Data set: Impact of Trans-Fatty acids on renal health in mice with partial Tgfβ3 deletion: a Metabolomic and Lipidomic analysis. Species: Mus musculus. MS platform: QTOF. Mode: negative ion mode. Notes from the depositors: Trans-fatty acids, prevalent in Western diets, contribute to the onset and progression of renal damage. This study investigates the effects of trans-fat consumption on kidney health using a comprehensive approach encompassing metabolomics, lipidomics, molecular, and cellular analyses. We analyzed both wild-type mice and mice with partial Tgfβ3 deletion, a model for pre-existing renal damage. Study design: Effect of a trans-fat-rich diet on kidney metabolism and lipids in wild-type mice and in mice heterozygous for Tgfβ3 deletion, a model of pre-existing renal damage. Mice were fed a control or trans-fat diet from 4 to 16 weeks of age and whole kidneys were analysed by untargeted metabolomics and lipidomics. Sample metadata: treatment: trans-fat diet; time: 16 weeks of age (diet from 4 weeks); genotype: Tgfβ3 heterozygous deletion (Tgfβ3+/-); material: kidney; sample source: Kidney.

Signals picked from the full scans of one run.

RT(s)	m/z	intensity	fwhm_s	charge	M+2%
44	124.991	3.4e3	4	-	-
44	94.981	3.2e3	5	-	-
45	160.843	8.4e5	5	-	-
45	162.840	7.3e5	5	-	-
45	197.809	5.4e5	5	-	-
45	195.811	4.1e5	5	-	-
45	199.805	2.4e5	5	-	-
45	164.836	2.3e5	5	-	-
45	381.111	7.3e4	5	1	7
45	201.802	4.7e4	5	-	-
45	158.847	4.0e4	5	-	-
45	193.815	2.2e4	5	-	-
45	166.833	2.0e4	5	-	-
45	161.842	1.5e4	5	-	-
45	163.839	1.5e4	5	-	-
45	218.104	1.1e4	5	-	-
45	198.808	9.8e3	5	-	-
45	196.811	7.9e3	4	-	-
45	157.014	5.9e3	6	-	-
45	200.805	5.4e3	5	-	-
45	528.107	4.2e3	4	-	-
45	165.836	3.9e3	5	-	-
45	115.004	3.6e3	7	-	-
45	203.799	3.6e3	5	-	-
46	125.873	1.9e5	6	1	68
46	337.044	2.9e4	7	1	-
46	360.072	2.6e4	8	1	-
46	292.073	2.5e4	5	1	33
46	129.867	1.9e4	6	-	-
46	141.868	1.7e4	5	-	-
46	123.878	1.2e4	6	-	-
46	143.865	1.1e4	5	-	-
46	177.845	9.3e3	5	-	-
46	179.841	9.0e3	5	-	-
46	171.006	5.5e3	12	-	-
46	168.872	4.5e3	5	-	-
46	420.035	4.5e3	6	-	-
46	181.838	3.9e3	5	-	-
46	638.214	3.3e3	5	-	-
47	242.081	3.1e5	8	1	1
47	185.875	3.1e4	5	1	62
47	168.043	2.3e4	9	1	-
47	152.996	1.9e4	9	-	-
47	89.025	1.9e4	8	1	-
47	650.139	9.2e3	4	1	38
47	245.043	9.2e3	8	-	-
47	184.879	7.1e3	5	-	-
47	149.899	5.5e3	5	-	-
47	229.883	5.2e3	4	-	-
47	215.888	4.4e3	6	-	-
47	549.175	4.3e3	6	-	-
47	187.008	4.3e3	6	-	-
47	330.990	4.1e3	4	-	-
47	170.869	3.9e3	6	-	-
47	107.050	3.8e3	6	-	-
47	309.887	3.7e3	5	-	-
47	275.846	3.4e3	4	-	-
47	289.906	3.3e3	8	-	-
48	185.022	5.2e4	7	1	-
48	110.985	4.0e4	8	-	-
48	955.972	1.9e4	10	1	34
48	346.127	1.7e4	6	1	-
48	78.959	1.2e4	8	-	-
48	187.042	1.0e4	6	-	-
48	660.168	9.3e3	6	1	-
48	442.125	8.7e3	7	1	-
48	115.021	6.6e3	6	-	-
48	219.846	6.5e3	7	-	-
48	200.881	6.3e3	5	-	-
48	273.911	6.1e3	5	1	39
48	187.098	4.4e3	5	-	-
48	157.845	4.3e3	7	-	-
48	363.926	4.1e3	9	-	-
48	570.173	3.8e3	6	1	-
49	273.039	3.1e5	9	1	2
49	530.141	1.3e4	8	1	-
49	241.012	1.1e4	10	1	-
49	121.029	8.0e3	10	-	-
49	178.921	4.0e3	7	-	-
50	302.101	5.3e4	12	1	3
51	213.056	8.7e3	11	-	-
52	409.108	5.5e3	12	1	-
52	93.035	4.4e3	11	-	-
52	197.061	3.8e3	10	1	-
53	514.285	1.0e4	6	1	-
53	317.082	6.0e3	9	1	-
53	215.053	4.0e3	7	1	-
54	280.983	5.2e3	25	-	-
54	329.176	4.6e3	5	-	-
55	126.996	6.7e4	5	1	32
55	251.096	7.3e3	6	1	-
55	262.971	6.2e3	5	1	-
55	288.970	3.9e3	5	-	-
55	465.980	3.4e3	7	1	69
57	280.062	5.8e3	6	1	-
60	92.994	5.6e3	176	-	-
60	180.988	5.4e3	325	-	-
60	347.093	4.6e3	15	-	-
62	136.984	1.2e4	180	1	-
62	558.119	6.4e3	5	1	-
63	383.983	2.1e4	508	1	15
63	338.984	5.2e3	508	1	-
64	180.974	1.1e4	228	-	-
64	289.087	9.3e3	14	1	7
64	178.978	5.1e3	552	-	-
66	458.004	7.1e3	506	-	-
66	269.123	6.5e3	7	1	-
66	134.988	5.8e3	410	-	-
68	532.022	4.0e3	509	-	-
69	220.976	3.6e3	513	-	-
73	294.994	4.4e3	508	-	-
73	283.137	4.2e3	7	1	10
74	146.939	5.7e3	776	-	-
74	252.997	4.1e3	206	-	-
76	255.011	7.2e3	178	1	-
77	281.010	8.6e3	505	-	-
79	235.943	3.5e3	786	-	-
80	355.029	1.1e4	506	-	-
81	206.988	4.4e3	164	-	-
83	417.229	3.5e4	7	1	4
85	329.030	9.4e3	209	-	-
85	226.998	3.5e3	177	-	-
86	265.149	2.4e5	6	1	4
87	96.960	3.1e4	309	-	-
87	333.136	4.8e3	6	1	-
92	297.153	3.4e4	6	1	5
97	309.175	8.8e4	6	1	-
98	181.064	3.9e3	14	-	-
99	265.157	6.9e4	13	1	2
99	248.081	3.3e3	59	-	-
101	666.061	1.2e5	14	1	12
101	664.065	5.5e3	14	1	-
101	279.164	3.4e3	7	1	-
103	353.201	5.2e4	6	1	6
104	277.185	4.6e3	7	1	-
106	397.227	2.5e4	6	1	8
107	441.253	1.2e4	6	1	7
107	379.156	3.7e3	7	1	-
108	311.169	1.5e5	6	1	4
108	485.279	5.0e3	7	1	-
108	183.012	4.4e3	8	-	-
109	297.244	9.8e3	8	1	-
110	325.185	1.4e5	15	1	-
118	309.964	6.4e3	816	-	-
119	293.180	1.0e5	7	1	4
122	421.227	5.6e3	7	1	9
123	291.200	3.3e3	8	1	-
127	507.273	3.4e3	19	1	-
128	325.185	1.8e5	7	1	5
128	393.172	4.4e3	9	-	-
128	183.012	3.5e3	8	-	-
132	501.282	1.1e4	7	-	-
136	337.206	3.1e4	7	1	-
139	524.279	2.8e4	7	1	6
140	264.966	3.8e3	512	-	-
141	303.233	5.6e3	9	-	-
142	500.279	9.3e4	7	1	4
142	476.279	1.6e4	9	1	6
142	568.266	4.6e3	9	1	-
145	612.331	2.2e4	11	1	-
145	381.232	1.7e4	7	1	6
147	588.331	3.2e4	11	1	-
147	528.310	4.6e3	13	1	-
147	544.268	4.0e3	29	1	-
148	564.332	4.1e4	13	1	-
149	504.310	6.7e3	13	1	-
150	425.258	8.3e3	7	1	9
152	469.284	3.8e3	8	1	-
154	339.201	8.9e4	7	1	6
155	483.273	5.8e3	10	1	12
155	590.344	4.5e3	13	-	-
158	509.289	4.0e3	12	1	-
159	736.139	5.8e4	15	1	17
159	452.279	2.1e4	8	1	5
167	540.332	5.8e4	13	1	5
167	480.310	1.1e4	13	1	-
170	526.294	4.5e3	9	1	-
171	321.211	9.9e3	8	1	9
179	478.294	4.0e4	15	1	-
183	685.402	4.2e3	7	1	-
189	566.347	2.3e4	22	1	-
192	506.325	3.7e3	20	1	-
193	436.283	7.6e3	10	1	-
209	599.321	1.3e4	11	1	9
210	480.310	7.5e3	10	1	-
214	462.299	1.0e4	20	1	-
216	526.352	4.1e3	17	-	-
218	806.216	1.2e4	16	1	20
219	522.284	6.8e3	42	-	-
229	327.233	2.0e4	8	1	4
231	480.310	4.8e4	10	1	5
231	548.298	3.2e3	9	1	-
234	303.233	2.7e4	8	1	3
234	500.208	5.4e3	9	1	11
234	279.233	3.5e3	11	1	-
245	568.363	3.5e4	18	1	7
245	206.988	3.7e3	25	-	-
246	508.341	5.5e3	19	1	8
264	417.209	4.3e3	11	1	-
264	446.161	3.6e3	9	1	-
265	391.209	6.0e3	10	1	-
265	255.233	5.3e3	11	1	-
265	432.182	5.0e3	10	1	-
278	524.300	1.5e4	51	1	-
280	329.249	5.3e3	8	1	-
281	464.315	6.4e3	12	1	8
282	206.988	3.5e3	20	-	-
295	281.249	8.2e3	10	1	-
295	417.225	3.7e3	20	1	-
295	458.197	3.3e3	11	1	-
299	492.195	7.3e3	9	1	34
299	473.273	5.6e3	10	1	-
300	502.224	1.4e4	10	1	7
325	206.988	3.3e3	14	-	-
335	533.292	4.9e3	12	1	14
336	465.306	1.1e5	11	1	7
361	356.030	3.3e3	258	-	-
365	206.988	3.4e3	31	-	-
376	283.264	6.4e3	12	1	-
376	419.240	4.0e3	12	1	-
376	474.193	3.3e3	12	1	-
377	460.213	3.7e3	12	1	-
378	445.239	3.3e3	12	1	-
403	206.988	3.3e3	18	-	-
413	224.965	3.5e3	507	-	-
423	206.988	3.5e3	27	-	-
423	180.988	3.4e3	152	-	-
472	328.956	3.9e3	183	-	-
526	373.954	8.4e3	186	-	-
536	375.951	4.0e3	181	-	-
537	254.937	3.3e3	504	-	-
539	304.914	3.6e3	481	-	-
554	447.975	3.4e3	505	-	-
564	130.966	8.4e3	676	-	-
564	190.929	4.7e3	771	-	-
564	114.989	3.3e3	337	1	-
565	547.323	4.0e4	13	1	6
565	994.936	1.7e4	188	1	-
565	519.328	5.1e3	13	1	-
565	158.979	4.2e3	440	-	-
565	485.273	4.0e3	13	-	-
566	566.247	2.5e4	14	1	34
566	556.218	2.1e4	17	1	67
566	521.323	1.7e4	11	1	6
566	887.671	3.8e3	10	1	22
567	206.973	9.0e3	879	-	-
567	91.912	7.6e3	31	-	-
567	576.275	4.6e3	13	1	-
567	533.343	3.9e3	14	1	-
569	99.926	1.3e4	1233	-	-
572	174.956	1.4e4	616	-	-
581	116.929	9.6e3	1043	-	-
605	281.010	6.5e3	246	-	-
608	776.499	2.7e4	16	1	16
609	904.600	1.6e4	14	1	14
632	329.030	4.3e3	182	-	-
637	355.029	9.3e3	227	-	-
645	328.956	4.0e3	175	-	-
646	375.951	4.4e3	173	-	-
648	447.975	3.8e3	232	-	-
652	922.610	5.2e3	14	1	19
667	1068.668	7.9e3	13	1	27
683	906.616	2.6e4	12	1	15
686	778.515	3.9e4	14	1	16
691	745.551	5.2e4	34	1	11
694	294.994	3.7e3	262	-	-
695	813.537	4.7e3	36	-	-
696	817.501	4.1e3	39	-	-
709	769.502	4.2e3	56	-	-
718	733.550	4.8e3	27	1	13
722	254.937	3.9e3	245	-	-
727	744.563	7.1e3	13	-	-
732	580.495	1.7e4	16	1	9
739	373.954	9.4e3	237	-	-
742	127.870	4.6e3	249	-	-
748	384.984	5.4e3	261	-	-
750	458.003	6.4e3	255	-	-
753	774.528	5.9e3	54	-	-
753	892.488	5.0e3	30	1	35
754	747.569	5.0e5	24	1	8
754	687.545	1.4e4	25	1	-
754	883.540	9.5e3	31	-	-
754	532.021	4.0e3	258	1	-
754	951.526	3.8e3	31	1	-
755	815.553	3.4e4	27	1	12
755	737.534	3.9e3	24	-	-
755	878.515	3.9e3	24	1	-
755	606.040	3.3e3	256	-	-
756	799.532	4.2e3	28	-	-
757	877.523	3.3e3	28	-	-
758	884.543	4.3e3	30	-	-
760	383.983	2.0e4	258	-	-
764	760.492	5.9e3	24	1	-
767	819.516	5.6e3	38	-	-
772	712.492	3.8e3	35	1	-
773	736.492	9.9e3	27	1	15
775	820.520	3.3e3	36	-	-
777	750.530	6.2e3	32	-	-
780	795.517	3.2e3	36	1	-
781	771.517	8.2e3	45	1	-
784	848.544	1.4e4	31	1	-
788	881.518	8.3e3	18	1	-
792	824.544	1.1e4	28	1	-
795	833.519	6.4e3	24	1	20
796	800.544	2.1e4	35	1	-
796	786.508	1.5e4	22	1	-
797	857.518	2.2e4	17	1	14
798	125.873	6.5e3	255	-	-
804	808.549	8.9e3	26	-	-
805	688.492	3.2e3	27	1	-
806	582.511	6.7e4	12	1	7
806	681.427	1.0e4	12	1	12
806	671.398	5.6e3	13	1	48
806	599.500	3.9e3	13	1	-
806	536.505	3.8e3	13	1	-
807	874.560	1.4e4	25	1	-
807	773.581	9.1e3	23	1	14
807	572.482	4.9e3	12	1	-
807	809.552	4.5e3	24	-	-
811	719.486	3.4e3	32	-	-
819	844.532	9.5e3	20	1	-
821	776.546	1.2e5	20	1	10
823	830.495	1.0e4	13	1	18
824	762.509	1.3e5	13	1	12
824	898.482	3.5e3	13	1	-
825	744.497	5.4e3	17	-	-
826	902.113	4.8e3	121	-	-
826	809.523	4.4e3	22	1	22
828	918.547	1.9e4	21	1	-
829	986.533	5.7e3	18	1	-
830	850.563	3.3e5	20	1	-
830	714.508	4.1e4	17	1	13
831	720.496	3.9e3	24	-	-
833	884.435	3.5e3	16	1	30
834	738.510	3.3e5	14	1	9
834	1044.932	1.3e4	370	1	5
834	874.483	6.7e3	18	1	-
835	806.495	2.1e4	17	1	-
835	883.430	3.3e3	17	-	-
839	859.534	6.0e3	27	1	-
841	802.563	2.8e5	30	1	10
841	834.565	3.8e4	35	1	-
841	745.502	7.5e3	41	-	-
842	826.563	2.8e5	25	1	-
842	894.547	1.6e4	27	1	-
844	883.534	3.6e4	21	1	-
844	162.983	7.8e3	190	-	-
844	902.545	3.6e3	39	-	-
845	870.547	1.7e4	32	1	-
846	962.534	4.5e3	28	1	-
848	885.541	6.1e3	25	-	-
848	938.534	4.6e3	32	1	-
849	822.563	4.7e3	23	1	-
851	903.113	3.6e3	81	-	-
853	770.513	3.1e4	21	1	16
853	773.533	5.6e3	26	-	-
856	810.563	7.7e3	25	1	-
858	788.525	1.3e5	14	1	12
858	924.496	3.6e3	30	1	-
859	856.510	1.0e4	15	1	-
860	690.507	4.4e3	12	1	-
861	860.579	8.4e3	38	1	-
864	775.597	1.3e4	16	1	13
866	740.524	1.0e5	21	1	11
866	980.937	4.4e3	435	-	-
869	876.576	2.6e4	33	1	-
869	718.538	6.7e3	39	1	11
869	843.541	5.4e3	23	-	-
870	781.569	6.6e3	30	-	-
871	764.526	5.9e5	24	1	10
871	778.563	3.6e5	28	1	9
871	909.446	5.6e3	25	-	-
872	846.548	1.9e4	32	-	-
872	910.451	5.7e3	24	1	30
873	832.511	3.7e4	27	1	-
874	900.498	1.0e4	27	1	-
874	914.533	5.0e3	33	-	-
875	847.550	8.2e3	32	1	-
875	894.480	3.4e3	26	1	-
876	721.502	6.8e3	32	-	-
879	165.041	5.0e3	233	-	-
883	896.562	8.8e3	30	1	18
884	746.514	8.8e4	14	1	-
884	814.500	6.2e3	16	1	-
885	828.577	1.3e5	29	1	13
887	782.497	1.2e4	37	1	-
887	920.562	9.7e3	32	1	-
888	852.577	1.4e5	29	1	-
889	762.565	1.1e4	30	1	-
889	752.524	6.1e3	15	1	19
894	722.514	1.5e5	14	1	9
894	790.510	1.1e4	14	1	-
895	858.491	3.4e3	14	1	-
898	716.524	2.2e4	17	1	-
898	810.560	1.1e4	22	1	-
899	698.513	1.1e4	28	1	-
899	149.008	7.4e3	381	-	-
903	836.584	3.5e5	24	1	-
903	904.568	2.0e4	26	1	-
904	972.554	5.4e3	26	1	-
